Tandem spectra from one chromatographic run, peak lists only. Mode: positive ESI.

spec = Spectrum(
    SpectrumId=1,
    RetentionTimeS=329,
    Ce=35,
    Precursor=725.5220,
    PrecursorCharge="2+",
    mz_array=[133.0860, 173.4603, 175.0966, 177.1123, 186.9815, 199.1253, 221.1387, 223.7075, 224.6960, 265.1651, 280.6746, 327.2024, 331.7573, 341.3425, 353.2169, 367.8769, 385.3721, 422.2793, 441.8668, 501.6525, 538.4740, 717.5072, 737.3314, 809.7884, 916.5684, 987.5930, 1051.8422, 1074.7123],
    intensity_array=[95, 100, 7, 61, 6, 14, 24, 7, 7, 6, 7, 11, 8, 16, 8, 8, 8, 7, 7, 8, 9, 8, 7, 8, 15, 8, 8, 9]
)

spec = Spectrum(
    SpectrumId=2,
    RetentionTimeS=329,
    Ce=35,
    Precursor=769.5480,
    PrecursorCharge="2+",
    mz_array=[131.0703, 133.0860, 133.9653, 173.4600, 177.1123, 178.9960, 197.2194, 199.1253, 217.0089, 221.1383, 232.9730, 323.5900, 371.7781, 375.1633, 382.8590, 395.0624, 520.1322, 597.5927, 630.1701, 761.5330, 1092.6796, 1473.6576],
    intensity_array=[5, 59, 5, 100, 36, 5, 6, 8, 6, 16, 6, 9, 8, 7, 6, 6, 7, 8, 7, 9, 10, 8]
)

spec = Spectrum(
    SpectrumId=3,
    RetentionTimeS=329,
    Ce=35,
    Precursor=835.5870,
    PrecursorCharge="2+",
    mz_array=[155.0995, 161.1174, 164.7421, 173.4598, 175.0972, 177.1123, 178.1162, 201.1129, 204.3288, 205.4595, 221.1386, 252.2920, 275.7021, 277.2165, 291.0051, 341.3428, 385.3680, 410.9910, 507.3689, 517.3516, 519.3709, 589.4809, 801.5962, 812.0551, 817.0416, 828.0768, 1175.8923, 1345.9614],
    intensity_array=[7, 7, 7, 100, 9, 40, 11, 8, 9, 8, 25, 8, 9, 11, 8, 18, 9, 9, 8, 10, 12, 20, 9, 9, 10, 17, 9, 14]
)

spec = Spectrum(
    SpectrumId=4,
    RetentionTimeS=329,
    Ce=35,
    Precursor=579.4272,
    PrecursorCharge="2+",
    mz_array=[117.0912, 124.0809, 133.0860, 173.4604, 177.1124, 199.1254, 221.1388, 229.6529, 249.7229, 250.8006, 265.1662, 313.3119, 354.6046, 357.3371, 364.3250, 382.0594, 411.1565, 491.6394, 571.4175, 591.3580, 680.4185, 701.9226, 740.4626, 784.4877, 920.6904, 973.5059, 984.4611, 1003.3228],
    intensity_array=[7, 7, 84, 100, 37, 9, 19, 7, 6, 8, 8, 9, 6, 11, 7, 6, 7, 7, 7, 10, 10, 7, 9, 14, 11, 9, 8, 7]
)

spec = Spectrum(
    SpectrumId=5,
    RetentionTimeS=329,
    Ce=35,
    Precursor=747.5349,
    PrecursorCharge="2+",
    mz_array=[127.3287, 129.8855, 130.4125, 133.0860, 134.5281, 142.2034, 145.8650, 155.8567, 159.6266, 173.4610, 173.8947, 177.1123, 177.3554, 220.9817, 221.1389, 265.1655, 320.6057, 385.3655, 423.3848, 437.2154, 455.7588, 482.5616, 514.2130],
    intensity_array=[6, 5, 5, 67, 7, 6, 6, 6, 7, 100, 6, 23, 7, 9, 14, 12, 7, 8, 9, 9, 7, 8, 9]
)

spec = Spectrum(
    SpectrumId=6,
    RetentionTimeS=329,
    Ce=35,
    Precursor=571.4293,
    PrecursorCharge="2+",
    mz_array=[110.8758, 111.1166, 117.0913, 129.5610, 131.0701, 133.0860, 138.1788, 150.8245, 169.9124, 173.4543, 173.4637, 177.1124, 183.9266, 221.1391, 242.2162, 271.4864, 282.4087, 306.0164, 308.8083, 309.1542, 344.0052, 352.7732, 386.7397, 422.2788, 422.9352, 480.5890, 729.0594, 804.8712],
    intensity_array=[6, 7, 7, 7, 8, 100, 6, 9, 8, 35, 59, 45, 7, 19, 8, 8, 8, 8, 9, 10, 8, 9, 10, 8, 9, 9, 9, 10]
)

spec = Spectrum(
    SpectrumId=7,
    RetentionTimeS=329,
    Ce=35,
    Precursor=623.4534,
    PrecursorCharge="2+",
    mz_array=[120.0271, 129.1701, 132.3783, 132.4773, 133.0860, 136.7581, 142.0008, 149.2761, 173.4621, 177.1122, 183.9899, 190.1043, 195.6331, 221.1389, 232.1752, 241.9460, 266.4453, 313.3110, 313.4521, 325.2373, 335.4904, 379.4327, 589.4827, 618.5316, 828.5198, 876.6564, 925.0916, 1008.7509],
    intensity_array=[8, 7, 8, 8, 89, 8, 9, 8, 100, 38, 10, 10, 10, 27, 11, 11, 11, 23, 10, 11, 11, 10, 20, 14, 14, 15, 13, 12]
)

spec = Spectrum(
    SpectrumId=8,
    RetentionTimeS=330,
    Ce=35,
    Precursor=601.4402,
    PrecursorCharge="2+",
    mz_array=[122.7710, 133.0860, 133.8583, 135.5321, 139.7843, 153.1830, 154.1705, 156.9289, 171.9428, 173.4598, 176.7169, 177.1126, 178.5482, 199.1256, 214.5708, 221.1391, 226.9028, 262.3135, 265.1659, 307.5780, 312.1592, 327.0453, 416.2598, 571.0493, 696.4423, 784.4965, 964.7065, 1187.8695],
    intensity_array=[6, 65, 6, 6, 5, 5, 6, 6, 6, 100, 6, 35, 7, 14, 7, 15, 7, 6, 11, 7, 7, 8, 9, 7, 7, 9, 11, 8]
)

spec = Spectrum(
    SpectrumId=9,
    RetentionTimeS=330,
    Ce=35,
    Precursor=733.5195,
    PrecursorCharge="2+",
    mz_array=[133.0860, 147.3267, 147.3375, 147.3455, 147.3548, 147.3657, 147.3751, 163.6361, 173.4568, 173.4659, 177.1126, 178.0510, 182.0756, 205.4852, 216.1122, 219.5984, 257.8247, 266.7594, 283.1750, 329.0631, 450.5027, 513.4113, 667.1124, 914.6069, 1012.8538, 1053.7687, 1194.4899],
    intensity_array=[62, 18, 17, 28, 51, 26, 21, 15, 100, 22, 39, 15, 17, 16, 19, 17, 15, 19, 17, 18, 17, 17, 18, 20, 19, 20, 18]
)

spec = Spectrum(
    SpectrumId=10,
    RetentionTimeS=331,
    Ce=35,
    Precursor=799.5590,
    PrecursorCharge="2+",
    mz_array=[133.0860, 135.2730, 164.0573, 170.1310, 173.4561, 173.4654, 177.1130, 213.6259, 232.6091, 791.5432, 959.0459, 1033.6963, 1160.3774],
    intensity_array=[51, 11, 11, 11, 100, 30, 15, 13, 14, 15, 16, 14, 15]
)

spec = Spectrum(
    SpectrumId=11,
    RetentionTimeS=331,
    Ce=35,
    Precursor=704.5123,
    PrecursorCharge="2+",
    mz_array=[133.0860, 134.0894, 147.3380, 147.3488, 147.3585, 147.3690, 147.3782, 173.4571, 175.0968, 177.1124, 178.1162, 184.0736, 185.0772, 186.0779, 190.9405, 199.6275, 221.1386, 222.1428, 265.1649, 283.1751, 296.5373, 342.3451, 362.8706, 687.5182, 730.2822, 1050.6593, 1126.8273, 1214.8966],
    intensity_array=[100, 29, 6, 13, 22, 9, 7, 36, 6, 50, 15, 96, 11, 12, 7, 9, 20, 8, 8, 9, 6, 8, 7, 9, 6, 7, 9, 8]
)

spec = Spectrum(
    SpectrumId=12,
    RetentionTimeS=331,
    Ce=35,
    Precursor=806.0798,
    mz_array=[89.0597, 93.0698, 95.0857, 129.0701, 131.1669, 133.0858, 184.0734, 264.9885, 291.1949, 371.7459, 372.8762, 695.8378],
    intensity_array=[100, 28, 39, 32, 41, 77, 69, 44, 43, 46, 43, 51]
)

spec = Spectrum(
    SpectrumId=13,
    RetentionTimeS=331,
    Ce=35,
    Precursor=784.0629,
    mz_array=[89.0598, 100.9489, 102.9793, 109.1012, 121.1014, 123.8978, 133.0861, 144.1690, 152.9416, 170.8972, 213.1127, 228.2075, 459.8439, 730.5627],
    intensity_array=[100, 34, 34, 54, 50, 40, 93, 49, 44, 51, 98, 65, 64, 63]
)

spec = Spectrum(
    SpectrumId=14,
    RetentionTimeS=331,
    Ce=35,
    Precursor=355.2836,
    mz_array=[81.9462, 119.9536, 156.9608, 189.0455, 189.2393, 355.2831],
    intensity_array=[13, 14, 14, 15, 15, 100]
)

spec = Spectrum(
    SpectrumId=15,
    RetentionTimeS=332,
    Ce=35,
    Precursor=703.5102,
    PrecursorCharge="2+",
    mz_array=[131.0705, 133.0860, 134.0894, 173.4539, 173.4633, 175.0968, 177.1123, 184.0735, 185.0772, 186.0783, 199.1256, 221.1385, 243.1520, 283.1755, 309.1914, 341.3432, 371.5956, 385.3711, 474.8116, 686.5129, 693.4730, 694.9955, 767.4655, 872.5437, 960.5953, 1036.7723, 1048.6543, 1256.9021],
    intensity_array=[6, 100, 5, 16, 35, 6, 47, 25, 7, 4, 6, 27, 9, 6, 7, 12, 4, 6, 5, 6, 5, 5, 5, 6, 6, 6, 11, 6]
)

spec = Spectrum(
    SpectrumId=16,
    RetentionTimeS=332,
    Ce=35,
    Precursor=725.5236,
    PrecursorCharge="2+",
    mz_array=[124.0810, 131.0704, 133.0860, 173.4566, 173.4662, 175.0967, 177.1122, 178.1160, 199.1256, 221.1386, 243.1516, 265.1655, 283.1757, 297.3142, 309.1906, 341.3422, 385.3691, 717.5097, 725.5263, 828.5155, 872.5369, 916.5727, 960.5945, 961.6011, 1048.6436, 1125.8402, 1212.8700, 1256.9047],
    intensity_array=[7, 8, 100, 46, 16, 7, 53, 6, 13, 30, 7, 7, 6, 6, 7, 15, 8, 8, 10, 7, 6, 9, 9, 7, 6, 8, 7, 9]
)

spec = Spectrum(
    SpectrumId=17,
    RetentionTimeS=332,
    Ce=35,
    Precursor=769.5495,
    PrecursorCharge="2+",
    mz_array=[133.0860, 155.0992, 173.4595, 177.1124, 199.1257, 221.1390, 227.1281, 243.1523, 265.1656, 309.1922, 341.3427, 353.2169, 385.3695, 397.2426, 479.3368, 483.3686, 564.4711, 717.5679, 734.5694, 761.0308, 769.5505, 1004.6060, 1124.8307, 1125.8313, 1180.7268, 1213.8813, 1257.9083, 1300.9395],
    intensity_array=[100, 9, 77, 43, 7, 26, 15, 8, 9, 9, 18, 11, 14, 8, 8, 18, 11, 11, 7, 8, 21, 8, 8, 9, 7, 10, 8, 8]
)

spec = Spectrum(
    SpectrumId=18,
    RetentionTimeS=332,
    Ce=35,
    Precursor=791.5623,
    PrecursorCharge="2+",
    mz_array=[133.0860, 134.0894, 147.3481, 147.3588, 147.3686, 161.1175, 173.4600, 177.1125, 199.1257, 221.1386, 221.6408, 243.1509, 265.1649, 283.1759, 297.3162, 309.1910, 341.3417, 385.3692, 441.2697, 783.5524, 872.5410, 1005.6176, 1180.7273, 1212.8721, 1213.8801, 1256.8999, 1345.9624, 1389.9816],
    intensity_array=[100, 7, 8, 15, 6, 6, 35, 47, 8, 18, 8, 9, 9, 9, 8, 10, 13, 11, 8, 9, 6, 7, 7, 7, 8, 7, 9, 7]
)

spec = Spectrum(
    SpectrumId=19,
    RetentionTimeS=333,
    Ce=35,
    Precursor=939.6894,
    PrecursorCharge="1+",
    mz_array=[103.9130, 108.1356, 116.0198, 121.0387, 123.1497, 263.8271, 302.9873, 446.4232, 513.2233, 517.4265, 603.0950, 625.4550, 699.4526, 804.3098],
    intensity_array=[41, 50, 54, 60, 50, 89, 76, 84, 72, 100, 84, 80, 80, 83]
)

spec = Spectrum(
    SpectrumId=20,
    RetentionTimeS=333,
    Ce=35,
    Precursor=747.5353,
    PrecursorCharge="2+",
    mz_array=[131.0704, 133.0860, 134.0894, 173.4587, 175.0967, 177.1124, 199.1255, 221.1387, 243.1518, 265.1640, 309.1914, 341.3426, 353.2179, 385.3689, 397.2437, 730.5400, 739.0198, 739.5235, 872.5417, 916.5755, 960.5970, 1036.7749, 1092.6741, 1168.8538, 1169.8502, 1212.8734, 1256.8998, 1257.9050],
    intensity_array=[12, 100, 7, 37, 7, 48, 15, 32, 7, 7, 8, 11, 5, 12, 7, 9, 6, 11, 7, 5, 9, 6, 6, 6, 7, 7, 6, 6]
)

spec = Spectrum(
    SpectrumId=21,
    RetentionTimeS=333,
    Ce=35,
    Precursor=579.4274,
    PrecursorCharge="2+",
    mz_array=[117.0913, 124.0807, 131.0704, 133.0860, 173.4578, 177.1124, 199.1258, 221.1387, 239.1494, 265.1651, 283.1755, 313.3105, 336.9613, 353.2190, 357.3375, 458.7891, 498.2475, 591.3558, 628.9846, 635.3889, 652.4116, 679.4144, 696.4418, 740.4647, 767.4640, 845.4582, 920.6856, 964.7156],
    intensity_array=[11, 6, 8, 100, 50, 54, 8, 26, 7, 6, 6, 11, 6, 6, 9, 11, 6, 7, 7, 9, 7, 14, 7, 6, 6, 5, 8, 6]
)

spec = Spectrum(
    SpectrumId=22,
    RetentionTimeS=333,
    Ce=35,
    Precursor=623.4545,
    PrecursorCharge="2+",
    mz_array=[117.0909, 121.1012, 133.0859, 134.0891, 135.1168, 173.4536, 173.4624, 177.1122, 178.1156, 199.1256, 199.6275, 221.1385, 221.6402, 277.2163, 311.2581, 313.2740, 313.3098, 339.2900, 353.2690, 397.2447, 589.4833, 615.4423, 697.4445, 873.5478, 965.7189, 1009.7490, 1010.7454, 1053.7732],
    intensity_array=[9, 4, 56, 6, 5, 5, 23, 27, 6, 7, 4, 14, 4, 5, 27, 6, 6, 10, 10, 5, 100, 7, 5, 4, 5, 6, 5, 5]
)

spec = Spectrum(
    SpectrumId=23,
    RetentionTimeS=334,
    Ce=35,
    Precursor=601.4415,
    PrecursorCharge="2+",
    mz_array=[117.0910, 133.0860, 134.0893, 147.3416, 147.3516, 147.3621, 147.3717, 147.3814, 173.4596, 177.1123, 178.1154, 199.1259, 199.6277, 221.1392, 221.6404, 283.1759, 284.1790, 301.1446, 318.3940, 354.2210, 358.3402, 591.3588, 611.0099, 636.3900, 680.4167, 828.5242, 921.6933, 965.7198],
    intensity_array=[14, 100, 10, 7, 10, 14, 8, 7, 40, 39, 7, 10, 6, 14, 11, 8, 6, 6, 6, 6, 8, 9, 6, 7, 6, 6, 9, 9]
)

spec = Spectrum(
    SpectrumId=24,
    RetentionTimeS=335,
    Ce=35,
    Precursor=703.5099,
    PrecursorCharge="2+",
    mz_array=[133.0860, 173.4598, 175.0972, 177.1124, 184.0735, 199.1257, 221.1385, 229.6515, 243.1522, 327.2024, 341.3423, 353.2189, 385.3692, 397.2419, 504.3122, 686.5145, 784.4912, 828.5147, 872.5428, 916.5709, 960.5977, 1080.7942, 1081.8025, 1124.8257, 1125.8318, 1168.8475, 1169.8436, 1212.8665],
    intensity_array=[100, 48, 8, 55, 15, 7, 25, 7, 7, 6, 13, 7, 12, 8, 6, 8, 8, 8, 6, 7, 9, 9, 6, 8, 6, 6, 10, 6]
)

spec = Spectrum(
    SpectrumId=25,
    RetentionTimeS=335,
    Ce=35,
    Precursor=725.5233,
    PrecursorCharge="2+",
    mz_array=[131.0705, 133.0860, 147.3544, 147.3646, 173.4591, 175.0966, 177.1123, 199.1254, 221.1387, 229.6522, 243.1515, 251.6652, 309.1914, 327.2019, 341.3427, 353.2175, 385.3698, 717.5085, 725.5228, 828.5153, 872.5468, 916.5638, 960.5966, 1004.6238, 1081.8065, 1124.8281, 1168.8475, 1212.8794],
    intensity_array=[9, 100, 9, 6, 23, 6, 56, 11, 31, 6, 8, 6, 8, 9, 16, 9, 9, 13, 17, 6, 6, 9, 7, 7, 6, 8, 7, 6]
)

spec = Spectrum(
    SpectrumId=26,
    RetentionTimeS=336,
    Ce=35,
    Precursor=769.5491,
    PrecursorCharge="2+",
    mz_array=[133.0859, 173.4538, 173.4631, 177.1122, 221.1387, 227.1283, 229.6521, 265.1644, 309.1905, 341.3430, 353.2171, 385.3682, 397.2450, 479.3377, 483.3687, 496.3369, 564.4666, 761.0355, 761.5378, 769.5490, 828.5227, 1004.6190, 1080.7990, 1081.8055, 1125.8301, 1213.8844, 1256.8944, 1344.9545],
    intensity_array=[100, 16, 46, 49, 30, 14, 7, 9, 10, 14, 7, 12, 8, 20, 14, 7, 8, 8, 7, 26, 6, 8, 9, 7, 7, 9, 7, 7]
)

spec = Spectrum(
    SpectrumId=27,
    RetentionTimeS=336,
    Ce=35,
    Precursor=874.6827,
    mz_array=[97.0419, 137.1754, 151.1039, 156.1893, 187.0990, 237.9200, 296.2544, 473.3970, 665.4573],
    intensity_array=[43, 76, 68, 70, 86, 92, 100, 88, 98]
)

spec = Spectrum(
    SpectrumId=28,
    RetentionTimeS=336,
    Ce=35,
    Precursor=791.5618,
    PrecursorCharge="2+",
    mz_array=[133.0860, 134.0892, 173.4600, 175.0966, 177.1124, 199.1256, 221.1387, 265.1652, 277.2162, 309.1912, 341.3425, 353.2192, 385.3690, 615.5053, 782.4784, 813.7818, 960.5895, 1137.6981, 1212.8666, 1256.9117, 1344.9615, 1388.9867, 1401.1016],
    intensity_array=[100, 7, 45, 7, 52, 9, 26, 9, 7, 6, 14, 5, 9, 4, 4, 5, 7, 5, 7, 7, 5, 6, 4]
)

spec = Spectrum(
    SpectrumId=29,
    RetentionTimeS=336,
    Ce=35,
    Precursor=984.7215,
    mz_array=[102.9374, 113.1197, 114.9886, 116.9389, 119.1261, 123.1248, 124.9132, 159.0706, 421.1919, 429.0857, 532.6174, 741.6047, 984.7206],
    intensity_array=[5, 5, 6, 5, 7, 5, 6, 7, 9, 10, 9, 9, 100]
)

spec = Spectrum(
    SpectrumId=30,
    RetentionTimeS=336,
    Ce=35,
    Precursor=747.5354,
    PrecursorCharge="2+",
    mz_array=[131.0702, 133.0860, 134.0893, 161.1177, 173.4585, 175.0967, 177.1124, 199.1256, 221.1387, 229.6521, 265.1651, 283.1755, 309.1912, 341.3427, 353.2179, 385.3690, 397.2432, 730.5399, 739.0239, 739.5219, 960.5939, 961.5955, 1004.6255, 1124.8253, 1125.8303, 1168.8535, 1169.8589, 1256.9084],
    intensity_array=[9, 100, 7, 7, 43, 7, 50, 10, 32, 8, 11, 7, 9, 22, 11, 13, 6, 9, 9, 11, 9, 8, 8, 8, 7, 9, 7, 6]
)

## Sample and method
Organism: Homo sapiens
Instrument: Obitrap ID-X Tribrid
Material: tibial bone
Clinical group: deceased body donor
Decomposition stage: Fresh
Method: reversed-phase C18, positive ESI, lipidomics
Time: 2-10 days (fresh, pre-placement)
Project: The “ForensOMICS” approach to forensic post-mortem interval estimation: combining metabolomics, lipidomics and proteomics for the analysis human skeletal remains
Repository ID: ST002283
